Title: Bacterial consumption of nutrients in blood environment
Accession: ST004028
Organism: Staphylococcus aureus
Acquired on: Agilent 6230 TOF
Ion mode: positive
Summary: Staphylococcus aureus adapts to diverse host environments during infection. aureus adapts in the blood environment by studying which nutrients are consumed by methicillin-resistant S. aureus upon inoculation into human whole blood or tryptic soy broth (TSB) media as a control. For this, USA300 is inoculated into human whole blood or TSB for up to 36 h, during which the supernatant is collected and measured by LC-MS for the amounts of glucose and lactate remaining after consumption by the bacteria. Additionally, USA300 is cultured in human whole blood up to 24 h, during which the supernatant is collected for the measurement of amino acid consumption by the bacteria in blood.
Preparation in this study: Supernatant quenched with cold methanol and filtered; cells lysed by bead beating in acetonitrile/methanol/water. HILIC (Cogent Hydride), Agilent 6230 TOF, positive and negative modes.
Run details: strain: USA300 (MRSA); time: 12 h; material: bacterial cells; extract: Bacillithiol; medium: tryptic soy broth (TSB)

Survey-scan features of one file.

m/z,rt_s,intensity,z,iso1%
681.334,691,1.3e4,1,38
351.065,691,1.2e4,-,-
348.307,691,1.1e4,-,-
389.143,691,8.2e3,-,-
350.195,691,6.8e3,-,-
264.192,691,5.6e3,-,-
149.020,692,4.9e4,-,-
212.180,692,4.1e4,1,16
165.105,692,2.2e4,-,-
320.142,692,1.7e4,-,-
149.067,692,1.2e4,-,-
752.380,692,1.1e4,-,-
232.136,692,7.7e3,-,-
511.196,692,5.6e3,-,-
757.446,693,8.5e3,-,-
408.316,693,6.3e3,-,-
399.237,693,6.1e3,-,-
341.119,694,4.1e4,1,18
357.223,694,3.1e4,2,38
749.399,694,1.7e4,-,-
751.389,694,1.3e4,-,-
637.306,694,8.4e3,-,-
199.996,694,8.1e3,-,-
779.433,694,6.7e3,-,-
641.442,694,5.7e3,-,-
635.299,694,5.7e3,-,-
142.094,694,5.6e3,-,-
724.339,695,1.9e4,1,38
296.166,695,1.9e4,-,-
196.100,695,1.2e4,-,-
586.434,695,9.1e3,2,73
578.231,695,6.2e3,-,-
597.418,695,5.8e3,-,-
338.209,696,1.2e4,-,-
135.116,696,8.8e3,-,-
184.105,696,6.0e3,-,-
706.324,696,5.9e3,-,-
316.228,696,5.9e3,-,-
795.373,697,1.5e4,1,40
295.210,697,7.4e3,-,-
375.112,697,7.0e3,-,-
293.186,697,6.6e3,-,-
285.086,697,5.6e3,-,-
110.065,698,4.9e4,-,-
394.185,698,4.8e4,1,23
200.044,698,3.2e4,-,-
219.091,698,2.6e4,-,-
236.107,698,1.9e4,-,-
460.129,698,1.6e4,-,-
438.148,698,1.1e4,-,-
679.384,698,9.4e3,-,-
273.173,698,7.7e3,-,-
369.249,698,7.1e3,-,-
465.364,698,6.7e3,-,-
214.126,698,5.9e3,-,-
183.164,699,2.4e4,-,-
246.147,699,2.2e4,-,-
657.398,699,7.6e3,-,-
630.436,699,6.3e3,-,-
440.224,699,6.3e3,-,-
365.185,699,6.1e3,-,-
215.132,699,5.9e3,-,-
431.174,700,7.5e3,-,-
852.395,700,7.2e3,-,-
253.207,701,1.5e4,-,-
199.132,701,8.6e3,-,-
478.224,701,5.6e3,-,-
577.351,702,3.6e4,-,-
435.207,702,3.0e4,-,-
238.134,702,2.2e4,-,-
457.190,702,2.1e4,-,-
278.695,702,2.1e4,-,-
386.289,702,1.5e4,-,-
255.150,702,1.4e4,-,-
578.363,702,1.3e4,1,33
322.192,702,1.1e4,-,-
314.187,702,9.8e3,-,-
564.215,702,9.5e3,-,-
255.068,702,8.3e3,-,-
279.200,702,6.5e3,-,-
436.221,702,6.4e3,-,-
273.174,702,6.0e3,-,-
381.214,702,5.9e3,-,-
292.205,703,4.7e4,-,-
282.149,703,4.4e4,-,-
304.129,703,1.8e4,-,-
266.169,703,1.3e4,-,-
222.162,703,1.2e4,-,-
397.228,703,9.7e3,-,-
205.135,703,8.5e3,-,-
454.212,704,9.9e3,-,-
177.066,704,8.9e3,-,-
487.364,704,6.6e3,-,-
465.262,704,5.8e3,-,-
70.065,705,4.4e4,-,-
223.161,705,2.8e4,-,-
115.086,705,2.1e4,-,-
135.109,705,1.3e4,-,-
250.184,705,1.1e4,-,-
437.151,705,7.7e3,-,-
213.119,705,7.6e3,-,-
136.126,705,6.4e3,-,-
246.150,706,2.9e4,-,-
251.191,706,1.4e4,-,-
189.182,706,1.2e4,-,-
743.434,707,8.6e3,1,49
136.072,707,8.3e3,-,-
158.153,707,8.0e3,-,-
130.585,707,7.5e3,-,-
794.332,707,6.7e3,-,-
321.144,707,6.6e3,-,-
263.188,707,5.9e3,-,-
235.220,707,5.5e3,-,-
686.402,708,4.2e4,1,44
451.168,708,1.9e4,-,-
429.180,708,1.4e4,-,-
620.319,708,1.3e4,-,-
765.417,708,1.2e4,1,50
708.385,708,1.1e4,1,52
232.113,708,9.1e3,-,-
217.193,708,8.5e3,-,-
267.069,708,8.0e3,-,-
880.400,708,6.1e3,-,-
195.124,708,6.0e3,-,-
520.350,708,5.9e3,-,-
316.224,708,5.7e3,-,-
400.308,708,5.5e3,-,-
598.337,709,5.0e4,-,-
576.356,709,3.2e4,-,-
315.207,709,2.6e4,-,-
288.686,709,2.3e4,2,40
287.239,709,1.4e4,-,-
264.198,709,1.4e4,-,-
227.147,709,1.2e4,-,-
337.188,709,1.2e4,-,-
708.265,709,1.2e4,-,-
495.248,709,1.1e4,-,-
203.144,709,8.8e3,-,-
407.202,709,8.5e3,-,-
353.131,709,7.5e3,-,-
56.050,709,7.0e3,-,-
343.711,709,7.0e3,-,-
329.198,709,5.7e3,-,-
318.106,710,2.7e4,-,-
176.140,710,7.1e3,-,-
705.276,710,6.5e3,-,-
324.200,710,6.5e3,-,-
511.415,710,5.9e3,-,-
221.156,710,5.9e3,-,-
413.336,710,5.7e3,-,-
496.217,711,2.8e4,-,-
497.229,711,8.8e3,-,-
458.376,711,8.8e3,-,-
288.218,711,7.2e3,-,-
800.260,711,6.7e3,-,-
598.141,711,6.6e3,-,-
1045.398,711,5.8e3,-,-
445.250,712,3.4e4,1,25
408.650,712,2.8e4,-,-
431.233,712,2.5e4,-,-
605.184,712,2.1e4,-,-
273.223,712,2.0e4,-,-
416.074,712,1.6e4,-,-
595.159,712,1.6e4,-,-
797.277,712,1.5e4,-,-
597.159,712,8.0e3,-,-
673.172,712,7.8e3,-,-
775.296,712,7.2e3,-,-
673.065,712,6.5e3,-,-
109.522,712,5.9e3,-,-
321.139,712,5.8e3,-,-
338.058,713,3.8e4,-,-
75.092,713,3.0e4,-,-
340.056,713,1.3e4,-,-
178.042,713,1.1e4,-,-
179.163,713,6.5e3,-,-
169.568,714,2.1e4,-,-
198.585,714,2.0e4,-,-
210.200,714,1.9e4,-,-
326.093,714,1.6e4,-,-
580.311,714,6.5e3,-,-
552.136,714,5.9e3,-,-
369.248,714,5.8e3,-,-
93.504,714,5.7e3,-,-
255.220,714,5.7e3,-,-
226.018,715,4.8e4,-,-
132.533,715,4.2e4,-,-
184.989,715,4.0e4,-,-
99.554,715,2.9e4,-,-
206.579,715,2.8e4,-,-
83.997,715,2.7e4,-,-
184.078,715,2.6e4,-,-
177.557,715,2.5e4,-,-
111.521,715,2.1e4,-,-
75.529,715,2.1e4,-,-
228.013,715,2.1e4,-,-
307.213,715,1.9e4,2,34
613.411,715,1.6e4,-,-
186.985,715,1.5e4,-,-
187.077,715,1.2e4,-,-
198.072,715,1.2e4,-,-
262.100,715,1.1e4,-,-
113.018,715,1.0e4,-,-
143.961,715,1.0e4,-,-
342.071,715,1.0e4,-,-
114.018,715,8.5e3,-,-
534.162,715,7.7e3,-,-
133.533,715,6.8e3,-,-
604.420,715,6.3e3,-,-
649.390,715,6.0e3,-,-
131.571,716,5.0e4,-,-
243.113,716,4.7e4,-,-
91.505,716,4.5e4,-,-
120.069,716,4.0e4,-,-
111.561,716,4.0e4,-,-
112.058,716,2.9e4,-,-
84.036,716,2.9e4,-,-
91.048,716,2.8e4,-,-
120.568,716,2.3e4,-,-
91.545,716,2.2e4,-,-
231.113,716,2.1e4,-,-
243.034,716,2.1e4,-,-
128.575,716,1.9e4,-,-
103.057,716,1.9e4,-,-
94.049,716,1.7e4,-,-
83.038,716,1.6e4,-,-
186.072,716,1.6e4,-,-
127.027,716,1.5e4,-,-
132.073,716,1.4e4,-,-
103.552,716,1.4e4,-,-
132.571,716,1.2e4,-,-
70.032,716,1.2e4,-,-
83.057,716,1.2e4,-,-
82.540,716,1.2e4,-,-
73.532,716,1.1e4,-,-
214.098,716,1.1e4,-,-
84.994,716,1.0e4,-,-
310.207,716,9.8e3,-,-
218.106,716,8.8e3,-,-
585.377,716,8.3e3,-,-
134.573,716,8.3e3,-,-
67.019,716,8.0e3,-,-
133.033,716,8.0e3,-,-
83.522,716,7.7e3,-,-
202.005,716,7.5e3,-,-
293.188,716,7.4e3,-,-
270.109,716,7.0e3,-,-
215.989,716,6.8e3,-,-
85.034,716,5.8e3,-,-
209.083,717,9.1e3,-,-
349.187,717,7.1e3,-,-
426.246,718,1.8e4,-,-
183.614,718,1.2e4,-,-
210.994,718,7.6e3,-,-
232.109,718,6.8e3,-,-
167.015,718,5.7e3,-,-
237.213,719,4.3e4,-,-
621.378,719,2.1e4,1,41
115.041,719,1.1e4,-,-
305.225,719,1.0e4,-,-
144.068,719,8.5e3,-,-
464.197,719,7.6e3,-,-
203.061,719,6.8e3,-,-
247.093,720,3.0e4,1,20
77.008,720,1.4e4,-,-
373.251,720,7.2e3,-,-
125.986,720,6.0e3,-,-
243.107,721,3.3e4,-,-
274.182,721,9.2e3,-,-
251.230,721,6.7e3,-,-
126.064,721,5.9e3,-,-
196.108,722,3.5e4,-,-
168.054,722,2.2e4,-,-
296.167,722,2.1e4,-,-
83.046,722,1.4e4,-,-
182.990,722,9.2e3,-,-
300.119,722,7.7e3,-,-
79.025,722,6.2e3,-,-
265.184,723,3.4e4,-,-
128.571,723,1.6e4,-,-
244.097,723,1.6e4,-,-
98.014,723,1.5e4,-,-
543.369,723,1.3e4,-,-
272.192,723,1.1e4,-,-
164.579,723,1.1e4,-,-
353.129,723,1.1e4,-,-
269.038,723,9.5e3,-,-
438.384,723,7.7e3,-,-
331.009,723,6.9e3,-,-
375.112,723,6.7e3,-,-
226.098,724,4.7e4,-,-
221.175,724,4.7e4,2,28
441.339,724,3.9e4,1,28
225.060,724,3.5e4,-,-
89.507,724,3.5e4,-,-
184.033,724,3.3e4,-,-
260.095,724,3.1e4,-,-
281.240,724,3.0e4,-,-
147.074,724,2.8e4,-,-
177.095,724,2.5e4,-,-
477.315,724,1.6e4,-,-
244.099,724,1.6e4,-,-
87.029,724,1.5e4,-,-
160.080,724,1.3e4,-,-
323.323,724,1.3e4,-,-
227.109,724,9.8e3,-,-
100.533,724,9.3e3,-,-
130.534,724,9.1e3,-,-
134.058,724,8.9e3,-,-
81.521,724,7.9e3,-,-
141.563,724,7.3e3,-,-
579.350,724,7.2e3,-,-
217.041,724,7.2e3,-,-
224.018,724,7.0e3,-,-
213.058,724,6.9e3,-,-
479.310,724,6.4e3,-,-
208.048,724,6.0e3,-,-
447.179,724,5.9e3,-,-
264.110,724,5.6e3,-,-
218.599,724,5.6e3,-,-
78.524,725,3.1e4,-,-
197.076,725,3.0e4,-,-
168.586,725,2.1e4,-,-
70.997,725,2.0e4,-,-
202.050,725,1.8e4,-,-
230.075,725,1.8e4,-,-
406.336,725,1.8e4,1,30
84.960,725,1.8e4,-,-
82.997,725,1.4e4,-,-
241.034,725,1.4e4,-,-
156.073,725,1.3e4,-,-
275.087,725,1.2e4,-,-
83.057,725,1.2e4,-,-
317.135,725,1.2e4,-,-
322.207,725,1.1e4,-,-
135.557,725,1.0e4,-,-
200.004,725,9.8e3,-,-
129.555,725,9.8e3,-,-
102.034,725,8.6e3,-,-
230.150,725,8.1e3,-,-
394.252,725,7.4e3,-,-
369.255,725,6.9e3,-,-
409.197,725,6.3e3,-,-
304.275,725,5.8e3,-,-
389.144,725,5.6e3,-,-
185.602,726,1.5e4,-,-
211.134,726,1.3e4,-,-
142.565,726,1.3e4,-,-
251.156,726,1.2e4,-,-
268.172,726,9.0e3,-,-
258.057,726,8.3e3,-,-
144.065,726,8.2e3,-,-
289.106,726,7.7e3,-,-
250.184,726,7.5e3,-,-
218.157,726,7.5e3,-,-
242.208,726,6.8e3,-,-
365.180,726,6.8e3,-,-
189.583,726,6.5e3,-,-
176.145,726,6.5e3,-,-
151.572,726,6.0e3,-,-
58.008,726,5.7e3,-,-
136.567,727,4.2e4,-,-
95.075,727,3.5e4,-,-
267.223,727,2.4e4,-,-
118.528,727,2.3e4,-,-
100.018,727,2.2e4,-,-
115.588,727,2.1e4,-,-
171.115,727,1.8e4,-,-
109.041,727,1.6e4,-,-
171.587,727,1.6e4,-,-
175.147,727,1.5e4,-,-
116.058,727,1.3e4,-,-
80.015,727,1.3e4,-,-
135.600,727,1.2e4,-,-
643.421,727,1.2e4,1,47
71.952,727,1.0e4,-,-
226.600,727,8.6e3,-,-
393.143,727,8.5e3,-,-
711.408,727,8.0e3,-,-
415.049,727,7.6e3,-,-
487.364,727,6.2e3,-,-
747.385,727,6.0e3,-,-
147.561,727,5.8e3,-,-
305.166,728,1.0e4,-,-
350.326,728,9.4e3,-,-
158.578,728,9.2e3,-,-
197.579,728,6.6e3,-,-
61.008,728,6.2e3,-,-
231.005,728,5.8e3,-,-
376.128,728,5.8e3,-,-
223.198,729,3.7e4,-,-
241.208,729,3.5e4,-,-
217.591,729,2.0e4,-,-
385.303,729,1.1e4,-,-
355.228,729,9.2e3,-,-
266.183,729,8.3e3,-,-
621.380,730,2.1e4,1,42
185.116,730,1.6e4,-,-
262.103,730,9.9e3,-,-
150.071,730,9.9e3,-,-
